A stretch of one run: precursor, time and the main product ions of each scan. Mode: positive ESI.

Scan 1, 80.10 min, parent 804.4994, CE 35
MZ;height
627.6339;9
628.3610;30
629.4836;27
645.6143;14
646.4901;23
647.4550;15
668.6029;40
669.4522;48
686.1714;6
687.2719;6
689.5998;5
750.8275;13
751.5515;13
768.5047;44
769.5082;100
786.3799;33
787.4016;94
788.3621;5

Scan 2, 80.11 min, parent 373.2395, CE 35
MZ;height
131.0432;4
167.0872;6
175.0798;8
186.8992;5
196.8560;7
209.0351;5
243.2349;7
265.1877;19
279.2480;56
281.1492;9
284.9648;5
324.3883;5
326.9883;8
337.3440;4
338.1214;9
339.4112;4
355.2318;100
361.6573;5

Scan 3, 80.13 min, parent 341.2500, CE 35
MZ;height
323.2504;100

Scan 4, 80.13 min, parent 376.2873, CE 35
MZ;height
151.0237;12
153.1690;7
157.1301;10
181.1305;9
208.9077;6
297.1182;7
313.3351;6
327.1920;20
330.1036;6
331.1381;6
335.2352;7
340.1810;6
341.2700;100
342.3287;14
345.2603;9
358.3308;61
359.3164;50
367.2445;14

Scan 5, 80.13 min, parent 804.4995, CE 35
MZ;height
477.2327;5
627.3387;6
628.3863;18
629.4431;31
646.2531;16
647.2816;18
668.7689;22
669.4059;26
700.2499;4
719.6635;6
750.9665;6
751.8245;9
768.6058;36
769.5164;76
786.7147;45
787.4611;100

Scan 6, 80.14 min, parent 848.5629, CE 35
MZ;height
328.3759;36
455.2128;16
531.9875;45
730.4553;27
794.4337;25
802.7368;42
811.8571;13
812.9234;15
830.5267;100
831.2261;13

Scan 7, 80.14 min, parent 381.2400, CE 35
MZ;height
164.1199;4
363.2433;100

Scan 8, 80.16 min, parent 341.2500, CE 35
MZ;height
323.2841;100

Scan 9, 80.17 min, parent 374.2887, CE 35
MZ;height
151.0912;8
161.0580;5
169.0233;8
170.9757;6
172.9170;12
187.1263;6
191.0093;49
212.2455;5
243.1528;17
261.8928;8
295.2123;12
308.3235;11
327.0264;40
331.1146;8
340.6727;48
345.4108;19
358.2491;100
359.1972;73

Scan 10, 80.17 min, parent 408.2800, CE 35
MZ;height
179.0136;12
250.8020;17
285.2621;22
337.2780;17
341.3904;34
355.3594;21
356.7916;11
364.2387;13
372.8025;37
390.4477;100

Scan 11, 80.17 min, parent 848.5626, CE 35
MZ;height
355.3571;36
365.1238;55
471.2226;11
707.9653;32
712.8867;15
718.1873;19
729.2479;15
730.8040;12
794.0923;15
794.7531;36
812.5016;51
813.6106;8
830.5499;100

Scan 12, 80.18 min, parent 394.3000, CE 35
MZ;height
167.2186;16
187.1360;16
236.2873;22
271.0663;16
282.3433;30
292.2379;13
296.7402;22
299.9847;46
327.3517;11
334.0263;19
341.3287;45
349.3458;41
357.9609;15
358.9735;42
363.3456;71
376.0789;93
377.3551;100
384.9592;15

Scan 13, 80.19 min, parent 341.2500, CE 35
MZ;height
323.2715;100

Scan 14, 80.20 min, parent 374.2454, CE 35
MZ;height
118.1279;9
135.9132;11
151.1883;10
197.0378;16
207.1836;17
213.8762;10
247.2222;8
263.1486;11
286.9901;18
295.1530;31
319.2051;23
327.1165;28
335.3079;29
341.1524;93
344.7827;13
359.2389;100
365.3508;9
367.3094;10

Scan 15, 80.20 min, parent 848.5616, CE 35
MZ;height
434.5406;18
494.5632;12
672.5693;15
830.5838;100

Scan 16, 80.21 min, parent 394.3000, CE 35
MZ;height
180.8006;22
250.9879;33
257.0068;40
264.1820;32
271.0631;38
305.0543;23
306.8926;91
319.3176;56
329.9861;26
341.3742;57
345.2283;33
353.0690;13
357.9673;57
358.8711;30
362.0693;29
362.9871;21
376.6673;100
377.4632;94

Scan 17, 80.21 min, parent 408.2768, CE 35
MZ;height
231.2299;10
271.0210;4
285.2537;5
302.0329;4
323.2350;13
324.1838;16
341.2227;13
344.2227;5
347.0118;5
355.1479;8
362.1186;18
366.9594;9
372.0619;9
373.0743;12
374.2870;5
390.3912;100
391.3523;9

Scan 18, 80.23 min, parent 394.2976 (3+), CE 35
MZ;height
150.9692;14
201.1003;14
239.2855;13
271.0936;11
283.9490;13
309.3375;11
317.0030;33
323.6667;14
327.0786;17
329.9724;20
333.4203;12
341.0851;23
349.3398;12
350.2818;24
351.1433;13
354.0037;16
376.0140;100
377.5107;94

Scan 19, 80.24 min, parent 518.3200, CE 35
MZ;height
184.0461;13
500.3911;100

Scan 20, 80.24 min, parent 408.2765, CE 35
MZ;height
156.9135;33
181.0145;25
197.1528;20
275.2737;32
299.0197;28
305.2113;19
318.9297;43
323.1437;32
323.7798;33
332.3869;24
337.3539;63
353.9374;37
355.2117;21
359.2859;58
361.8732;27
367.0854;61
372.6916;100
390.4422;99

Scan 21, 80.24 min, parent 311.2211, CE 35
MZ;height
253.1933;4
275.2610;14
293.2399;100

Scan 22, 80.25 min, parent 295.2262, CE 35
MZ;height
197.1150;5
261.0551;4
279.1857;100

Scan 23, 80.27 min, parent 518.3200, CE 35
MZ;height
184.0651;18
346.0816;4
500.3663;100
501.3322;5

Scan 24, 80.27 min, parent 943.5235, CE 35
MZ;height
426.2949;38
789.1638;56
797.0826;52
905.8054;100
925.6207;22

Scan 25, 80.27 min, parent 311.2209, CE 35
MZ;height
253.1910;6
275.1881;15
293.1903;100

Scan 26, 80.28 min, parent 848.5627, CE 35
MZ;height
248.0149;8
449.4045;12
505.4156;5
522.5866;4
717.3850;10
731.7547;13
749.7583;8
794.9722;12
813.2069;11
822.2354;29
831.3935;100
832.1313;7

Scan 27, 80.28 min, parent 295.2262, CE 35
MZ;height
259.2542;13
277.2091;100

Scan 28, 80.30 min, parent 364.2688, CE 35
MZ;height
120.8844;18
127.0246;12
141.0312;10
169.0778;10
181.0427;17
201.2274;21
221.1539;15
237.0268;20
238.1881;10
273.2936;10
276.0018;24
301.0281;13
304.0448;10
328.0468;20
328.7272;35
333.1563;29
346.1261;100
347.1361;19

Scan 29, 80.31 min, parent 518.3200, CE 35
MZ;height
184.0569;20
500.4399;100

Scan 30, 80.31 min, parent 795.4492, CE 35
MZ;height
289.1988;25
401.4415;30
403.3037;42
422.9572;100
439.1998;51
479.3661;23
615.2414;36
625.7900;40
645.3206;33
657.1246;49
677.2065;49
680.4561;95
685.3118;64
735.3646;22
740.1154;55
751.7041;31
777.1197;59
777.8494;53

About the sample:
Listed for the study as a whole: food metagenome, blank sample
MS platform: LTQ-FT (Thermo Fisher Scientific)
Run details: food: Tofu; organism: food metagenome
Study: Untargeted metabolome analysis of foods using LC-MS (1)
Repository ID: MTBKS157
